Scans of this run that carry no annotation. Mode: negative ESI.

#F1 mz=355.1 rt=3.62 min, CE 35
112.2 / 14.2
132.3 / 16.3
186.4 / 23.9
190.4 / 26.4
204.2 / 24.3
210.4 / 24.3
230.4 / 60.7
232.4 / 22.2
250.5 / 17.6
254.5 / 16.3
256.2 / 21.3
268.4 / 18.8
270.5 / 19.3
290.5 / 20.5
306.4 / 21.8
314.4 / 100.0
334.4 / 80.4
336.1 / 19.3

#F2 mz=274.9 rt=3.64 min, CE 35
120.3 / 18.9
128.2 / 23.1
134.3 / 31.9
140.3 / 13.0
142.2 / 13.6
158.2 / 45.6
160.4 / 31.4
162.2 / 21.9
170.4 / 68.0
190.3 / 45.0
194.3 / 22.5
206.7 / 16.6
210.2 / 42.0
214.4 / 73.9
230.4 / 58.6
232.4 / 19.5
234.4 / 30.8
254.5 / 100.0

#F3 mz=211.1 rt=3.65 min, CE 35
104.3 / 8.4
114.1 / 3.4
116.2 / 10.1
122.4 / 35.3
138.4 / 22.7
140.8 / 17.6
142.5 / 5.9
146.2 / 29.4
150.5 / 10.1
155.3 / 21.0
166.4 / 86.6
170.0 / 13.4
170.7 / 37.8
172.4 / 54.6
174.3 / 10.1
182.4 / 15.1
190.3 / 100.0
192.4 / 5.0

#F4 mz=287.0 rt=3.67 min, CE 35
112.2 / 22.6
116.2 / 5.8
132.4 / 42.7
170.5 / 2.9
182.4 / 5.5
186.5 / 2.9
198.7 / 8.8
206.3 / 7.7
214.4 / 9.9
220.6 / 5.1
226.3 / 5.1
232.3 / 100.0
233.3 / 7.7
240.3 / 4.7
242.8 / 7.7
246.4 / 7.7
266.2 / 3.3
268.3 / 3.6

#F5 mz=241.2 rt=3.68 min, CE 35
116.4 / 51.0
124.3 / 41.2
130.3 / 51.0
132.4 / 100.0
133.4 / 49.0
136.4 / 52.9
150.2 / 56.9
154.2 / 78.4
156.1 / 35.3
156.7 / 66.7
158.4 / 29.4
176.5 / 35.3
192.3 / 49.0
194.2 / 17.7
196.3 / 88.2
200.2 / 66.7
220.3 / 90.2
222.6 / 15.7

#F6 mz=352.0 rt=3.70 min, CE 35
135.1 / 73.4
136.1 / 100.0
178.2 / 51.7
182.6 / 25.0
199.7 / 55.0
207.3 / 23.3
218.2 / 20.0
227.4 / 36.7
247.4 / 30.0
267.4 / 53.4
283.4 / 25.0
303.4 / 46.7
305.5 / 43.4
306.5 / 18.3
311.4 / 95.0
312.2 / 36.7
331.5 / 90.1
333.4 / 53.4

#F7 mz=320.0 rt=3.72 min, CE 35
166.4 / 12.0
167.1 / 13.1
177.6 / 6.9
178.3 / 5.7
191.3 / 13.7
202.5 / 10.3
203.5 / 10.3
215.3 / 8.0
235.6 / 10.3
238.9 / 12.0
257.2 / 15.4
259.3 / 6.9
271.5 / 6.3
276.8 / 8.6
291.2 / 9.1
299.4 / 34.3
301.6 / 9.1
319.7 / 100.0

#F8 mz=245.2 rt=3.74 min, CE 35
118.4 / 13.0
136.0 / 20.8
160.2 / 11.3
176.2 / 18.3
176.6 / 14.8
178.2 / 62.6
178.9 / 6.9
180.3 / 64.3
180.9 / 28.7
184.4 / 34.8
194.4 / 11.3
196.4 / 12.2
200.0 / 7.8
204.4 / 86.0
205.0 / 17.4
216.4 / 53.9
224.3 / 100.0
226.6 / 7.8

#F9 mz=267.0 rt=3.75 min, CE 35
116.4 / 27.0
130.3 / 28.6
136.2 / 20.6
138.3 / 28.6
155.1 / 25.4
156.4 / 19.0
160.2 / 12.7
162.0 / 19.0
168.1 / 19.0
182.3 / 17.5
202.3 / 74.6
206.6 / 100.0
220.4 / 33.3
222.3 / 15.9
226.3 / 84.1
246.2 / 95.2
248.8 / 14.3
249.2 / 28.6

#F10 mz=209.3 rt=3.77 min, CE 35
120.2 / 22.8
124.3 / 19.4
136.5 / 9.5
140.3 / 13.3
144.3 / 58.7
148.4 / 8.9
150.6 / 6.7
160.3 / 11.4
160.9 / 8.6
164.4 / 48.9
168.3 / 15.6
172.4 / 100.0
178.4 / 5.7
180.1 / 12.4
180.6 / 14.9
188.3 / 34.3
190.2 / 9.5
209.4 / 11.7

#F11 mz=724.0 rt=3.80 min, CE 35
335.4 / 30.0
340.4 / 36.0
346.6 / 16.0
366.4 / 24.0
384.1 / 44.0
386.4 / 42.0
389.4 / 60.0
393.4 / 18.0
423.5 / 24.0
426.2 / 24.0
483.7 / 24.0
499.5 / 64.0
517.9 / 18.0
533.6 / 24.0
537.5 / 32.0
539.5 / 36.0
643.6 / 40.0
723.8 / 100.0

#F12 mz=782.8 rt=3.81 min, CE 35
308.6 / 38.5
380.4 / 36.7
406.3 / 33.9
458.5 / 27.5
468.3 / 24.8
468.6 / 27.5
476.3 / 26.6
478.3 / 45.9
503.9 / 24.8
536.5 / 23.9
550.5 / 34.9
572.6 / 25.7
578.5 / 34.9
598.7 / 22.9
658.7 / 22.0
662.7 / 24.8
762.7 / 23.9
782.7 / 100.0

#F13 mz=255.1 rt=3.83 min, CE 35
104.3 / 28.7
118.3 / 25.5
124.3 / 23.4
132.4 / 33.0
148.5 / 25.5
150.1 / 47.8
152.4 / 62.8
166.5 / 29.8
170.3 / 100.0
170.8 / 17.0
190.3 / 24.5
194.3 / 21.3
194.9 / 23.4
210.4 / 20.2
214.3 / 52.1
226.2 / 40.4
234.4 / 65.9
236.5 / 20.2

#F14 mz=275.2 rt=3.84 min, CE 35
102.4 / 12.2
126.3 / 20.4
158.4 / 29.9
162.3 / 25.9
166.3 / 19.7
170.3 / 46.9
171.8 / 16.3
176.6 / 12.2
190.3 / 37.4
206.4 / 36.7
210.3 / 29.2
214.3 / 57.8
226.5 / 15.6
230.7 / 35.4
232.5 / 77.5
234.4 / 54.4
254.3 / 100.0
275.3 / 15.6

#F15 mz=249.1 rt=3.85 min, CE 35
161.0 / 12.1
182.4 / 15.5
188.4 / 31.0
204.3 / 22.4
209.0 / 19.0
219.2 / 5.2
228.3 / 100.0
249.1 / 15.5

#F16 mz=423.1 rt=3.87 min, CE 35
171.9 / 10.9
180.4 / 14.8
213.3 / 12.7
214.3 / 14.8
250.3 / 14.8
254.6 / 21.8
278.3 / 33.6
298.4 / 100.0
314.4 / 15.3
316.6 / 19.2
318.5 / 76.0
322.3 / 22.3
338.4 / 13.1
342.5 / 52.4
358.3 / 15.7
362.4 / 22.7
382.4 / 46.7
402.4 / 52.0

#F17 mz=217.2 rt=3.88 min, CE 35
110.3 / 12.2
112.2 / 13.1
132.2 / 47.0
148.3 / 11.3
152.3 / 46.0
153.1 / 10.8
155.4 / 31.5
156.4 / 38.0
157.0 / 12.7
170.4 / 49.8
171.4 / 100.0
172.3 / 20.2
176.2 / 20.6
188.3 / 17.9
189.3 / 17.9
190.0 / 18.8
196.4 / 53.5
198.5 / 8.9

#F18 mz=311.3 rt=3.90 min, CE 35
137.4 / 14.3
186.2 / 5.4
202.3 / 17.3
206.4 / 11.3
226.4 / 20.2
238.1 / 6.0
244.1 / 8.3
246.4 / 10.1
250.2 / 11.9
266.3 / 20.2
270.6 / 17.3
274.3 / 100.0
275.4 / 32.2
282.5 / 10.7
290.4 / 32.7
292.4 / 32.7
293.9 / 29.2
311.3 / 21.4

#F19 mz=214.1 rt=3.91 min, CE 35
155.4 / 100.0
156.3 / 14.1

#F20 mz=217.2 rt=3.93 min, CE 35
118.4 / 18.8
128.2 / 22.9
132.3 / 67.7
152.6 / 53.1
154.4 / 18.8
156.4 / 100.0
166.3 / 16.7
168.0 / 37.5
170.4 / 42.7
172.4 / 15.6
176.3 / 10.4
188.5 / 16.7
189.3 / 11.5
196.5 / 99.0
197.3 / 20.8

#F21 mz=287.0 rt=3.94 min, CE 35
112.4 / 39.4
116.4 / 20.8
128.1 / 2.9
132.4 / 100.0
150.1 / 6.5
170.4 / 8.6
182.4 / 25.8
196.3 / 5.0
198.2 / 6.1
202.2 / 6.8
206.6 / 5.4
216.2 / 17.9
226.5 / 7.9
232.4 / 80.0
236.3 / 4.3
240.6 / 14.0
246.5 / 7.5
266.5 / 10.0

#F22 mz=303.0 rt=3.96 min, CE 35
128.3 / 14.0
154.3 / 39.3
170.3 / 37.6
176.6 / 15.0
178.5 / 39.3
186.4 / 18.8
196.3 / 100.0
198.3 / 44.6
214.4 / 21.5
216.3 / 15.6
216.9 / 18.8
218.4 / 17.7
238.5 / 38.2
242.5 / 40.9
254.3 / 16.1
256.6 / 35.0
262.3 / 37.6
282.4 / 57.0

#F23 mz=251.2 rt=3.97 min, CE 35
117.3 / 5.7
142.4 / 5.3
144.3 / 5.3
146.5 / 8.0
166.4 / 6.1
170.3 / 5.7
178.3 / 19.7
182.2 / 5.3
186.5 / 8.0
190.4 / 10.6
190.9 / 5.3
202.3 / 12.5
206.5 / 26.2
210.5 / 38.3
214.5 / 26.9
222.4 / 19.3
230.4 / 100.0
231.1 / 11.4

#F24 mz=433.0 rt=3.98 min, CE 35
171.5 / 74.7
213.6 / 100.0
260.5 / 8.5
268.2 / 10.0
304.5 / 13.4
306.4 / 10.3
308.4 / 21.1
312.4 / 12.5
324.5 / 15.4
326.6 / 9.7
332.6 / 18.5
348.5 / 21.4
352.4 / 25.9
368.6 / 8.5
372.5 / 33.6
392.3 / 38.2
412.4 / 32.5
414.2 / 10.5

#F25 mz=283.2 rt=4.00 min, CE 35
150.5 / 40.0
157.9 / 21.3
162.0 / 21.3
166.4 / 57.3
168.3 / 18.7
170.4 / 42.7
178.3 / 24.0
180.5 / 13.3
184.5 / 16.0
192.3 / 24.0
196.5 / 26.7
198.4 / 33.3
216.1 / 16.0
220.7 / 13.3
222.2 / 93.4
242.4 / 100.0
262.3 / 65.4
264.5 / 22.7

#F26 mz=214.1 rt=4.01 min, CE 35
155.3 / 100.0
155.8 / 86.9

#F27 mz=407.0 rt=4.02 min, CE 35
254.3 / 25.7
274.2 / 45.6
292.3 / 100.0
298.4 / 13.5
302.4 / 16.9
306.4 / 29.5
310.4 / 96.2
316.4 / 14.3
318.3 / 13.1
322.4 / 58.6
326.5 / 24.0
338.4 / 13.5
342.6 / 18.6
346.5 / 73.8
366.4 / 76.8
370.4 / 13.9
386.4 / 89.0
388.6 / 19.8

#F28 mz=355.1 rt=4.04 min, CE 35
130.6 / 16.4
186.2 / 14.9
204.4 / 31.8
206.3 / 11.8
210.2 / 24.6
230.5 / 38.5
232.3 / 10.8
250.3 / 12.3
254.1 / 23.1
266.3 / 11.8
268.2 / 14.9
272.2 / 15.4
294.3 / 41.0
306.4 / 12.8
310.6 / 22.6
314.4 / 100.0
334.4 / 76.4
336.5 / 10.8

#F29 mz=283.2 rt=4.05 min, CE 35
110.4 / 17.1
112.3 / 26.8
160.4 / 19.5
170.9 / 29.3
180.2 / 58.6
194.3 / 46.4
198.4 / 61.0
214.4 / 22.0
216.3 / 56.1
218.4 / 24.4
222.9 / 26.8
224.7 / 56.1
242.4 / 100.0
244.0 / 19.5
254.5 / 29.3
262.4 / 73.2
264.5 / 17.1
283.5 / 53.7

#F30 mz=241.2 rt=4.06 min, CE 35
116.3 / 30.0
122.1 / 6.2
128.2 / 8.7
132.3 / 100.0
133.0 / 6.2
136.2 / 14.6
150.3 / 5.8
154.3 / 23.7
156.5 / 12.5
178.4 / 12.5
182.3 / 15.0
193.0 / 7.9
194.1 / 19.6
196.5 / 63.7
197.2 / 10.4
200.3 / 10.8
220.3 / 64.6
222.5 / 10.0

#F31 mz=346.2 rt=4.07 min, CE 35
172.9 / 3.4
196.0 / 15.4
197.1 / 18.8
305.2 / 6.0
330.6 / 100.0

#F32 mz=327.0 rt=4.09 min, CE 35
161.8 / 7.7
170.3 / 6.5
176.4 / 9.8
178.3 / 11.9
182.3 / 6.5
190.4 / 7.7
192.5 / 4.7
195.3 / 7.7
198.4 / 5.4
216.0 / 5.6
242.3 / 28.5
246.4 / 8.6
258.2 / 6.5
262.4 / 4.9
266.3 / 40.7
286.4 / 17.8
298.3 / 6.8
306.5 / 100.0

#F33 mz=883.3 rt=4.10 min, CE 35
298.5 / 18.2
312.3 / 30.3
326.5 / 100.0
340.4 / 36.4
346.7 / 21.2
404.6 / 36.4
424.6 / 39.4
438.4 / 24.2
480.4 / 36.4
534.5 / 78.8
552.3 / 57.6
576.8 / 48.5
596.4 / 36.4
638.5 / 36.4
698.4 / 63.6
763.0 / 33.3
819.0 / 36.4
822.8 / 72.7

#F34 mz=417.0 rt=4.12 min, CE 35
134.4 / 13.6
226.3 / 12.4
242.7 / 9.9
246.2 / 8.7
272.4 / 14.5
292.4 / 21.5
308.5 / 37.6
310.5 / 9.5
316.4 / 59.5
328.4 / 18.6
334.2 / 9.5
336.5 / 24.0
356.3 / 100.0
358.4 / 9.5
370.6 / 18.2
376.4 / 46.7
396.4 / 98.3
398.4 / 9.1

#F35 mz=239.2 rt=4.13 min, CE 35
108.4 / 21.6
132.3 / 8.3
154.2 / 22.7
154.8 / 41.2
167.2 / 18.6
170.4 / 18.6
174.7 / 10.3
178.1 / 39.2
194.5 / 100.0
196.5 / 11.3
198.3 / 54.6
208.3 / 6.2
210.6 / 9.3
218.3 / 27.8
218.7 / 6.2
219.5 / 7.2
222.8 / 34.0
239.4 / 13.4

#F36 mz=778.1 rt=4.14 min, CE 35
359.5 / 42.8
369.3 / 24.3
440.3 / 20.0
519.8 / 21.4
535.5 / 20.0
547.7 / 34.3
553.4 / 32.9
571.5 / 22.9
573.5 / 21.4
588.6 / 25.7
616.1 / 42.8
637.7 / 52.9
651.7 / 34.3
671.9 / 34.3
697.7 / 25.7
737.6 / 28.6
757.8 / 48.6
777.8 / 100.0

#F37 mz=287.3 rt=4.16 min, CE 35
112.2 / 8.7
116.4 / 11.7
132.4 / 100.0
133.2 / 12.5
150.4 / 10.4
170.4 / 9.6
178.2 / 12.1
180.2 / 6.7
182.3 / 23.3
198.3 / 6.2
222.3 / 5.4
226.5 / 23.3
232.2 / 15.4
233.4 / 4.6
240.6 / 27.5
246.4 / 5.0
247.3 / 15.0
266.6 / 39.6

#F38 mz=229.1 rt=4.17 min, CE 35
112.2 / 31.4
116.2 / 9.0
122.2 / 14.9
124.4 / 26.9
130.2 / 20.9
138.3 / 64.2
140.4 / 100.0
141.0 / 26.9
166.4 / 44.8
180.3 / 83.6
182.5 / 35.8
184.7 / 17.9
188.1 / 22.4
188.5 / 50.8
208.3 / 76.2
209.3 / 17.9
210.4 / 52.2
210.9 / 11.9

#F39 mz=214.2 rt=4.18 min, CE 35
155.3 / 100.0
156.3 / 11.2

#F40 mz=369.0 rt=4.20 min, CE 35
130.2 / 10.5
234.4 / 8.9
244.4 / 23.2
260.3 / 11.3
264.4 / 43.0
284.4 / 10.5
288.4 / 13.4
302.4 / 10.5
303.9 / 11.1
304.4 / 8.9
306.7 / 11.8
308.4 / 43.2
320.4 / 8.4
324.4 / 12.5
328.4 / 100.0
340.5 / 11.1
348.4 / 93.5
350.7 / 10.9

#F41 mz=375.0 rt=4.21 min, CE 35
144.8 / 5.3
180.2 / 5.8
226.4 / 5.3
228.3 / 5.1
242.2 / 6.1
246.3 / 7.3
270.3 / 8.6
274.3 / 6.3
275.5 / 5.6
306.3 / 36.9
310.5 / 7.6
314.4 / 69.7
324.6 / 6.1
328.7 / 8.3
330.5 / 9.8
334.5 / 99.0
354.4 / 100.0
356.5 / 12.1

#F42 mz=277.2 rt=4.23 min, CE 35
169.4 / 5.4
178.3 / 5.1
192.4 / 100.0
193.2 / 5.1
204.7 / 5.4
206.5 / 6.9
208.3 / 12.4
211.0 / 6.0
212.3 / 19.3
213.5 / 30.4
216.4 / 26.8
228.6 / 12.7
232.4 / 35.6
233.1 / 6.9
233.9 / 5.4
236.4 / 38.9
248.7 / 8.7
256.5 / 55.5

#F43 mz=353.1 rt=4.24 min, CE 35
174.5 / 4.9
204.4 / 6.8
218.3 / 5.8
228.7 / 10.4
236.4 / 7.1
244.5 / 4.9
264.3 / 28.8
266.4 / 6.1
274.6 / 8.3
288.2 / 4.6
292.2 / 7.7
302.3 / 7.7
304.4 / 14.4
308.4 / 4.9
312.4 / 31.0
332.4 / 100.0
334.5 / 7.4
353.4 / 5.2

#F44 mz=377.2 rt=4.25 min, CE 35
162.2 / 7.4
252.5 / 8.2
266.6 / 8.0
268.6 / 21.2
272.5 / 27.5
276.4 / 9.6
292.4 / 9.6
296.3 / 12.1
297.2 / 10.2
308.5 / 11.8
310.4 / 8.5
312.5 / 16.2
316.4 / 100.0
328.7 / 10.4
336.4 / 49.4
337.7 / 12.1
356.4 / 90.4
358.4 / 6.9

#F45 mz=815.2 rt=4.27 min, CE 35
308.4 / 28.1
354.5 / 20.7
396.6 / 18.3
404.4 / 31.7
414.1 / 25.6
426.5 / 21.9
452.3 / 34.2
462.3 / 24.4
510.5 / 25.6
530.5 / 19.5
540.6 / 23.2
546.3 / 25.6
580.5 / 19.5
586.4 / 25.6
588.6 / 21.9
614.5 / 21.9
674.7 / 32.9
814.8 / 100.0

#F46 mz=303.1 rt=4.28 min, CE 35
152.5 / 10.6
154.2 / 29.6
174.1 / 15.0
194.4 / 18.1
196.4 / 100.0
197.4 / 8.9
198.4 / 34.5
200.0 / 10.6
214.3 / 11.9
216.5 / 10.2
218.3 / 11.5
222.5 / 10.2
238.5 / 38.5
242.3 / 11.5
254.2 / 13.3
256.5 / 31.4
262.4 / 14.6
282.3 / 24.3

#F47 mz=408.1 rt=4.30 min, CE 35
128.3 / 32.8
195.4 / 30.6
275.3 / 62.3
292.2 / 26.9
293.2 / 62.9
301.3 / 32.3
310.4 / 32.3
311.3 / 26.9
321.6 / 21.0
323.5 / 21.5
327.3 / 25.8
341.5 / 21.0
347.5 / 100.0
359.4 / 32.3
361.6 / 39.8
367.4 / 89.2
369.6 / 25.3
387.5 / 80.1

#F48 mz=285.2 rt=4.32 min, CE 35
132.3 / 6.2
154.0 / 16.7
168.4 / 11.5
178.5 / 5.2
180.1 / 20.8
184.9 / 39.6
194.3 / 7.3
194.8 / 4.2
196.6 / 4.2
204.4 / 25.0
210.6 / 7.3
216.7 / 15.6
220.5 / 16.7
222.5 / 14.6
224.3 / 43.8
244.4 / 31.3
256.4 / 14.6
264.4 / 100.0

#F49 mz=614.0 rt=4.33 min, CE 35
214.1 / 11.9
313.3 / 11.9
316.5 / 25.7
318.2 / 15.8
336.3 / 31.2
366.3 / 10.9
383.3 / 25.7
389.6 / 15.8
397.6 / 18.8
409.4 / 11.9
449.4 / 21.8
489.5 / 14.4
503.2 / 14.4
513.6 / 11.9
533.6 / 25.7
553.6 / 21.3
573.5 / 15.8
613.6 / 100.0

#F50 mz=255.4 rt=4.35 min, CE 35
142.3 / 43.0
148.3 / 19.7
150.2 / 20.7
152.3 / 56.0
164.0 / 17.1
166.3 / 79.9
170.3 / 98.0
171.1 / 35.2
174.6 / 33.2
186.3 / 30.1
190.5 / 21.8
194.4 / 100.0
208.5 / 27.5
210.4 / 42.0
214.3 / 79.9
215.1 / 30.6
234.4 / 90.7
255.3 / 52.9

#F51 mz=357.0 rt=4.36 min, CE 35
162.3 / 35.6
186.1 / 18.4
192.4 / 68.7
193.3 / 67.5
194.1 / 18.4
222.3 / 12.9
232.3 / 33.8
268.2 / 18.4
274.8 / 11.0
276.2 / 9.8
292.2 / 31.9
296.2 / 14.1
310.5 / 31.3
316.4 / 100.0
318.2 / 12.3
318.8 / 8.0
336.5 / 85.9
338.4 / 12.3

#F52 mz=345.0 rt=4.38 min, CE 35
154.2 / 11.3
171.4 / 58.7
172.4 / 19.1
192.4 / 5.5
196.4 / 32.5
200.3 / 7.7
204.4 / 5.2
216.3 / 9.4
238.4 / 100.0
244.3 / 6.1
264.6 / 8.4
278.0 / 6.1
280.4 / 14.0
284.4 / 13.8
298.5 / 77.5
300.8 / 5.4
304.4 / 49.9
324.4 / 45.7

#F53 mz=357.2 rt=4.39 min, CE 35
106.1 / 10.2
162.3 / 87.8
162.9 / 5.1
192.5 / 96.9
193.4 / 100.0
208.2 / 8.2
232.0 / 12.2
271.0 / 9.2
272.5 / 30.6
292.2 / 39.8
297.7 / 30.6
299.5 / 33.7
310.5 / 36.7
312.2 / 16.3
316.5 / 90.7
320.7 / 12.2
336.6 / 81.6
338.3 / 24.5

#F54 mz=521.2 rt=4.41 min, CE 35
298.3 / 41.3
302.5 / 63.4
304.3 / 60.5
310.5 / 41.9
316.4 / 33.7
328.3 / 34.3
332.3 / 36.0
336.4 / 36.0
344.4 / 34.9
356.5 / 75.6
376.4 / 49.4
380.4 / 43.6
400.6 / 57.6
420.4 / 94.2
440.3 / 79.1
460.4 / 93.0
480.5 / 92.4
500.4 / 100.0

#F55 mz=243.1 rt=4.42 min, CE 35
116.1 / 12.1
128.4 / 45.2
128.9 / 2.4
130.2 / 16.9
144.5 / 12.7
152.4 / 20.5
154.4 / 58.4
172.7 / 22.3
176.5 / 15.7
178.2 / 19.3
180.5 / 19.3
181.0 / 9.6
182.4 / 35.5
194.5 / 22.9
198.6 / 27.7
202.3 / 39.2
214.3 / 15.7
222.5 / 100.0

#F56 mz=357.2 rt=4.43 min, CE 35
162.6 / 40.0
192.6 / 100.0
193.6 / 60.0
194.3 / 42.9
204.8 / 2.9
256.3 / 5.0
272.3 / 12.9
274.4 / 18.6
288.2 / 15.0
292.2 / 39.3
296.5 / 45.7
299.4 / 22.9
308.3 / 8.6
310.5 / 17.9
314.8 / 4.3
316.5 / 42.1
317.2 / 7.1
336.3 / 57.1

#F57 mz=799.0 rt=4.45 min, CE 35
332.8 / 35.3
336.4 / 57.4
416.5 / 33.8
430.5 / 44.1
454.4 / 27.9
476.5 / 33.8
514.4 / 27.9
546.7 / 30.9
574.5 / 27.9
618.5 / 44.1
658.6 / 35.3
670.8 / 52.9
674.6 / 33.8
698.6 / 32.3
718.7 / 35.3
738.6 / 35.3
778.8 / 42.7
798.7 / 100.0

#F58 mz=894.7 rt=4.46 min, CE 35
312.5 / 42.5
338.5 / 63.8
340.4 / 46.2
366.4 / 41.3
384.1 / 68.8
421.5 / 62.5
472.4 / 100.0
478.5 / 47.5
480.5 / 63.8
514.4 / 85.0
552.8 / 41.3
576.6 / 40.0
592.8 / 37.5
630.5 / 56.2
650.6 / 61.2
690.6 / 37.5
874.8 / 58.7
894.6 / 45.0

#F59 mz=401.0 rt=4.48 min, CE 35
214.6 / 13.6
220.6 / 11.5
236.5 / 12.4
248.5 / 11.5
256.3 / 26.9
276.4 / 20.1
296.5 / 15.6
300.4 / 28.0
312.4 / 27.4
314.5 / 20.4
316.3 / 32.5
320.5 / 37.2
322.7 / 17.4
340.4 / 100.0
352.4 / 12.7
360.4 / 76.4
380.4 / 82.9
385.6 / 28.9

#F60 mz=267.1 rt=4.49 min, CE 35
116.5 / 23.5
146.3 / 11.2
154.4 / 17.1
166.5 / 13.5
170.6 / 16.5
178.3 / 18.8
182.4 / 28.2
198.4 / 29.4
199.1 / 12.9
202.4 / 22.9
206.4 / 43.0
216.3 / 40.6
220.7 / 12.4
222.5 / 55.9
226.4 / 35.3
227.1 / 6.5
238.1 / 8.8
246.4 / 100.0

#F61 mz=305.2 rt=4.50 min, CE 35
178.5 / 37.4
180.5 / 25.3
196.1 / 16.5
198.0 / 13.2
200.3 / 31.9
216.4 / 37.4
218.4 / 17.6
220.3 / 65.9
224.4 / 25.3
236.2 / 40.6
240.0 / 16.5
240.5 / 27.5
244.4 / 76.9
256.4 / 37.4
264.3 / 68.1
284.2 / 100.0
286.3 / 42.9
305.4 / 31.9

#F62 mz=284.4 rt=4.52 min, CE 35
152.2 / 4.8
178.5 / 5.2
180.4 / 12.8
182.8 / 8.4
192.3 / 4.8
198.2 / 4.0
200.4 / 6.4
204.2 / 6.0
220.3 / 16.0
222.2 / 8.8
223.3 / 8.4
236.3 / 15.2
239.8 / 4.8
240.5 / 8.4
244.4 / 19.2
256.3 / 10.0
264.5 / 27.6
284.3 / 100.0

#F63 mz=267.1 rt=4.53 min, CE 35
132.5 / 36.2
140.5 / 17.2
146.3 / 24.1
158.4 / 20.7
162.2 / 48.3
174.6 / 27.6
178.3 / 84.5
182.2 / 53.5
184.4 / 19.0
196.7 / 17.2
198.2 / 63.8
202.5 / 84.5
206.4 / 46.5
218.1 / 25.9
222.6 / 51.7
226.1 / 29.3
226.6 / 63.8
246.4 / 100.0

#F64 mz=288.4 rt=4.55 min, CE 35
116.3 / 20.1
132.3 / 17.2
133.1 / 14.1
146.3 / 8.1
184.3 / 13.5
184.7 / 9.4
200.3 / 10.0
204.3 / 13.8
228.4 / 20.4
232.3 / 100.0
234.3 / 28.5
240.1 / 8.5
241.6 / 21.9
248.4 / 24.1
260.4 / 9.4
267.3 / 21.0
268.3 / 22.9
288.4 / 90.6

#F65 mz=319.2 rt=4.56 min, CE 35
112.3 / 9.5
136.5 / 10.5
144.3 / 16.3
166.2 / 11.1
186.3 / 20.0
194.3 / 25.3
212.3 / 20.5
214.3 / 22.6
230.5 / 10.0
232.3 / 15.8
234.2 / 12.6
238.5 / 15.3
254.3 / 13.7
256.7 / 17.4
258.4 / 24.2
278.3 / 45.8
298.4 / 100.0
300.6 / 16.3

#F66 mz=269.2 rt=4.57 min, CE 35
140.4 / 12.0
160.6 / 6.7
164.4 / 34.7
173.0 / 6.7
180.6 / 16.7
184.4 / 47.3
187.6 / 7.3
200.6 / 12.0
204.7 / 16.0
208.4 / 20.7
220.5 / 7.3
222.8 / 18.7
224.2 / 10.7
228.2 / 45.3
248.4 / 100.0
250.7 / 31.4
253.6 / 10.0
269.5 / 32.0

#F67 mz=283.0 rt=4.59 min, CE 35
150.4 / 15.1
154.5 / 13.2
156.8 / 39.6
158.4 / 17.0
178.4 / 60.4
192.2 / 20.8
194.3 / 30.2
197.0 / 13.2
198.3 / 15.1
214.4 / 56.6
216.5 / 35.9
218.7 / 22.6
222.4 / 64.1
234.4 / 17.0
242.6 / 83.0
254.0 / 18.9
254.5 / 30.2
262.4 / 100.0

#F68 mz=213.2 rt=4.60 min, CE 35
100.1 / 16.2
122.3 / 17.1
124.3 / 9.5
128.8 / 11.4
132.7 / 11.4
144.1 / 13.3
148.1 / 7.6
148.5 / 6.7
150.5 / 14.3
152.3 / 7.6
164.4 / 31.4
168.4 / 55.2
168.9 / 24.8
172.2 / 20.0
192.4 / 72.4
194.8 / 8.6
197.3 / 100.0
213.3 / 60.9

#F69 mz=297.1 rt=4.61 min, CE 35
140.2 / 16.7
154.1 / 15.5
164.4 / 35.7
170.7 / 21.4
188.4 / 22.6
192.2 / 16.7
194.6 / 17.9
208.3 / 19.1
210.6 / 21.4
214.3 / 30.9
228.2 / 16.7
236.4 / 71.4
252.3 / 50.0
252.7 / 17.9
256.4 / 45.2
276.3 / 64.3
278.5 / 100.0
279.5 / 16.7

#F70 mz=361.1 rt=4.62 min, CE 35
118.5 / 8.2
146.5 / 8.5
172.6 / 11.4
176.3 / 7.0
192.4 / 6.3
196.5 / 6.0
212.2 / 9.2
216.4 / 9.8
228.5 / 7.6
236.4 / 11.1
272.3 / 8.2
276.5 / 7.0
280.6 / 11.4
300.4 / 56.3
312.4 / 7.0
320.5 / 61.1
340.4 / 100.0
341.6 / 20.3

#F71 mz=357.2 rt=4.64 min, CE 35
162.4 / 50.0
162.9 / 6.0
164.7 / 28.0
192.5 / 100.0
193.3 / 55.0
270.2 / 2.0
276.3 / 6.0
292.3 / 10.0
298.4 / 3.0
299.6 / 26.0
308.6 / 21.0
316.4 / 48.0

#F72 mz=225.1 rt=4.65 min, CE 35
108.3 / 5.6
128.5 / 6.3
130.3 / 10.3
132.6 / 4.0
136.2 / 10.3
140.2 / 16.3
148.3 / 4.0
154.2 / 23.8
156.2 / 11.9
160.6 / 15.9
164.5 / 16.3
178.5 / 7.1
180.5 / 20.2
182.3 / 7.1
184.4 / 27.4
204.4 / 100.0
206.3 / 7.9
225.3 / 18.2

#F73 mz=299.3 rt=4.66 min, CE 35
154.3 / 40.1
170.3 / 8.2
174.2 / 4.4
196.3 / 85.2
198.3 / 2.1
208.2 / 5.5
214.5 / 9.2
230.3 / 7.5
235.3 / 3.8
238.4 / 100.0
250.3 / 8.9
252.6 / 13.7
254.7 / 2.7
259.0 / 2.4
278.5 / 35.6
280.5 / 10.6
296.5 / 14.4
299.6 / 20.2

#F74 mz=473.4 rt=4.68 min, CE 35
442.5 / 73.6
456.7 / 100.0

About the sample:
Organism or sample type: Mus musculus
MS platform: ABI Sciex 5500 QTrap
Genotype: Gpx4 knockout
Method: EMS with IDA, negative mode, C18
Time: embryonic day 18.5
Material: embryonic eye lens
Sample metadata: sample source: Eye lens tissue; chromatography: Reversed phase; Thermo Accucore C18 (100 x 4.6mm, 2um)
Dataset: Deficiency in glutathione peroxidase 4 (GPX4) results in abnormal lens development and newborn cataract
